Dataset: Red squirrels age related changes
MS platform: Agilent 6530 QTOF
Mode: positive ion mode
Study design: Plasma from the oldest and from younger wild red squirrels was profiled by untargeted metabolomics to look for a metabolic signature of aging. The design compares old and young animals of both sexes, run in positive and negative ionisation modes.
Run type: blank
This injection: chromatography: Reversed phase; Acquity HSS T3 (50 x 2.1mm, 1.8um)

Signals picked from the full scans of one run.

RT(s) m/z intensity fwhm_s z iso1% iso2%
521 421.892 4.7e4 4 3 72 -
524 318.053 2.4e4 4 1 15 6
532 437.237 1.2e5 4 1 19 4
532 432.282 4.2e4 4 1 20 5
532 415.255 3.3e4 4 1 22 5
544 331.156 6.6e4 5 1 21 4
544 303.160 4.7e4 5 1 23 3
544 371.148 3.4e4 4 1 21 -
546 455.235 2.5e4 7 2 53 -
559 768.849 7.6e4 5 2 84 -
565 475.271 5.4e4 4 3 77 -
570 578.545 2.4e4 5 2 37 -
575 481.263 1.0e5 4 1 22 5
575 476.308 3.7e4 4 1 24 6
575 459.281 3.0e4 4 1 21 5
583 286.202 1.1e5 5 1 17 2
599 286.202 2.3e4 5 1 19 2
606 239.092 8.6e4 5 1 13 -
606 279.085 7.2e4 4 1 13 -
609 404.556 1.1e6 5 3 69 -
609 606.331 7.4e5 5 2 69 -
609 405.066 6.0e4 3 3 50 -
609 398.553 5.6e4 5 3 71 -
609 617.321 3.9e4 5 2 73 -
609 417.205 2.8e4 5 3 67 -
613 525.289 6.0e4 4 1 23 6
613 520.334 2.3e4 4 1 26 7
614 185.115 3.5e4 5 1 10 -
620 452.738 8.3e4 7 2 52 -
624 471.738 2.2e5 5 2 52 -
624 482.729 2.4e4 4 2 50 -
636 190.086 5.8e4 5 1 14 -
648 569.315 2.8e4 4 1 30 7
657 211.095 4.3e4 5 1 10 -
668 223.095 2.6e4 7 - - -
704 333.145 2.7e4 5 1 19 -
707 577.302 5.2e4 6 - - -
708 577.101 5.8e4 5 1 6 -
708 721.125 5.5e4 5 2 54 -
708 577.300 5.1e4 5 - - -
708 721.375 4.8e4 5 1 7 -
708 576.901 3.5e4 5 1 21 -
708 720.876 3.2e4 6 1 46 -
708 577.501 3.0e4 5 - - -
713 288.218 7.7e4 5 1 17 2
718 528.281 3.5e5 5 2 59 -
719 310.202 3.2e4 5 1 19 -
729 686.951 8.2e4 5 1 6 -
729 686.750 7.8e4 6 1 13 -
729 687.151 6.1e4 6 1 4 -
729 572.626 4.4e4 5 1 3 -
729 572.459 3.9e4 6 3 86 -
729 686.550 3.9e4 6 1 51 -
729 687.350 3.6e4 5 - - -
729 858.438 2.5e4 6 1 13 -
729 858.189 2.4e4 5 2 83 -
730 333.145 2.3e4 6 1 20 4
739 632.525 3.3e4 5 1 8 -
739 632.726 3.3e4 5 - - -
749 362.119 3.2e4 5 1 22 8
752 763.969 2.9e4 5 1 7 -
752 763.770 2.7e4 5 1 15 -
768 682.100 3.7e4 5 2 50 -
768 681.851 2.5e4 5 2 125 -
770 723.028 1.1e5 5 3 128 -
778 655.730 3.6e4 5 1 7 -
778 819.413 3.5e4 5 1 10 -
778 655.530 3.4e4 5 1 12 -
778 819.163 3.3e4 5 2 75 -
778 655.930 2.4e4 6 - - -
780 718.866 5.4e4 5 2 77 -
794 259.095 1.0e5 6 1 14 4
794 254.140 5.4e4 5 1 16 -
794 219.102 4.2e4 6 1 15 3
795 245.116 6.0e4 5 1 14 2
795 240.160 5.9e4 6 1 15 2
796 464.193 3.9e4 5 1 26 5
811 237.103 3.3e4 5 1 18 -
820 631.010 5.1e4 5 3 115 -
830 728.870 2.8e4 5 2 53 -
835 225.110 4.7e4 5 1 12 2
842 385.199 2.5e4 5 1 25 5
843 363.218 5.4e4 5 1 23 5
849 314.234 7.0e4 6 1 20 3
889 213.147 2.9e4 7 1 13 -
922 273.111 4.9e4 5 1 16 -
922 268.155 3.5e4 5 1 17 -
929 585.272 2.0e5 5 1 36 8
930 316.250 1.7e5 5 1 18 3
930 259.131 2.8e4 5 1 16 -
931 254.176 2.5e4 5 1 20 -
943 179.107 5.1e4 6 1 13 2
947 352.043 3.0e4 5 1 20 11
954 263.090 4.1e5 5 1 13 2
954 223.097 3.2e5 5 1 13 -
954 181.086 5.5e4 5 1 12 -
957 231.102 1.2e5 5 1 15 2
957 253.084 6.1e4 5 1 15 -
957 185.096 2.6e4 5 1 13 -
960 266.173 1.3e5 5 1 15 2
960 244.192 8.8e4 5 1 14 -
961 226.181 6.7e4 5 1 15 2
962 167.086 7.3e4 5 1 15 -
962 265.085 7.1e4 5 1 16 2
979 228.197 6.4e4 6 1 15 2
979 282.205 5.5e4 6 1 17 2
979 250.179 2.8e4 6 1 15 -
998 409.163 6.2e4 5 1 26 4
999 387.181 3.3e4 6 1 24 5
1052 195.102 2.7e5 5 1 12 1
1052 167.070 3.2e4 6 1 10 -
1060 141.959 4.2e4 617 - - -
1066 303.121 3.9e4 5 1 20 -
1076 432.312 2.3e4 5 1 30 6
1078 286.145 4.2e5 5 1 18 2
1078 308.127 6.7e4 6 1 19 3
1078 593.263 4.2e4 4 1 37 9
1083 368.281 3.9e4 5 1 24 4
1083 356.281 2.3e4 5 1 22 4
1088 344.281 6.1e4 5 1 22 -
1089 239.163 3.3e4 5 1 15 -
1092 294.114 6.2e5 4 1 19 2
1092 316.096 2.6e4 5 1 20 4
1099 337.106 4.4e4 5 1 19 4
1110 633.256 6.1e4 5 1 37 10
1116 302.215 5.1e4 5 1 19 7
1122 319.074 6.3e4 5 1 19 33
1125 583.256 1.2e5 5 1 36 6
1125 583.756 3.7e4 4 1 12 -
1133 291.122 2.8e5 5 1 15 2
1133 251.129 2.3e5 5 1 14 2
1133 209.118 2.5e4 5 1 14 -
1135 358.296 2.4e4 5 1 23 5
1136 237.147 2.9e4 5 1 13 -
1141 249.183 2.9e4 5 1 17 -
1147 466.318 5.1e4 5 1 28 6
1147 448.307 2.3e4 5 1 31 -
1148 488.299 3.4e4 5 1 29 7
1150 370.296 5.5e4 5 1 25 4
1174 512.336 3.5e4 5 1 29 6
1181 445.333 6.9e4 5 1 31 6
1181 503.336 4.9e4 5 1 31 7
1181 317.138 2.4e4 5 1 19 -
1186 331.189 2.7e4 5 1 19 6
1191 235.170 3.1e4 5 1 18 -
1194 616.253 2.4e4 5 1 53 14
1199 536.335 2.3e4 5 1 33 8
1199 558.317 2.3e4 5 1 34 10
1202 481.354 5.0e5 5 1 29 6
1202 503.336 2.1e5 5 1 29 6
1202 983.680 1.7e5 4 1 62 21
1206 372.312 3.3e4 5 1 25 -
1214 301.142 1.0e5 5 1 18 3
1214 167.033 3.2e4 5 1 9 -
1214 279.161 2.7e4 5 1 17 -
1214 149.023 2.3e4 5 1 10 -
1220 463.235 7.7e4 5 1 28 6
1220 531.222 7.0e4 5 1 26 7
1224 305.137 1.3e5 5 1 16 -
1224 265.144 5.4e4 4 1 18 -
1227 84.960 3.3e4 510 - - -
1230 432.448 2.2e5 3 1 28 5
1230 472.461 1.5e5 3 1 29 5
1230 414.429 1.3e5 3 1 28 6
1230 922.010 2.8e4 3 1 59 22
1230 488.434 2.5e4 3 1 31 8
1231 84.949 2.9e4 3 - - -
1235 141.959 3.1e4 46 - - -
1237 365.138 2.6e4 8 1 23 5
1242 357.279 2.6e4 4 1 27 -
1243 125.987 8.9e4 716 - - -
1243 300.290 3.2e4 5 1 24 4
1246 84.960 3.3e4 95 - - -
1248 301.142 9.4e4 4 1 17 3
1252 450.323 1.1e5 5 1 28 6
1253 472.305 6.0e4 4 1 30 6
1253 335.127 4.3e4 4 1 21 -
1253 432.312 3.8e4 5 1 31 7
1258 301.142 1.2e5 4 1 17 3
1258 279.161 2.7e4 4 1 17 -
1266 239.165 4.1e4 5 1 17 -
1266 378.242 4.0e4 5 1 23 4
1269 424.344 2.1e5 4 1 27 5
1274 333.205 2.4e4 4 1 22 -
1275 293.210 3.7e4 5 1 19 -
1278 339.251 7.2e4 4 1 20 -
1278 373.236 2.6e4 4 1 25 6
1285 400.343 1.2e5 4 1 25 4
1285 468.309 7.2e4 4 1 23 6
1285 490.291 3.0e4 4 1 28 -
1288 295.224 3.1e4 5 1 19 -
1293 317.209 2.9e4 7 1 21 -
1295 293.209 2.8e4 4 1 20 -
1295 426.359 2.3e5 3 1 27 5
1296 279.232 1.4e5 4 1 19 3
1296 319.225 2.0e5 4 1 19 3
1299 468.310 5.1e5 3 1 24 4
1299 490.292 2.6e5 4 1 24 5
1299 253.632 4.3e4 4 2 27 -
1301 542.325 2.7e4 3 1 33 8
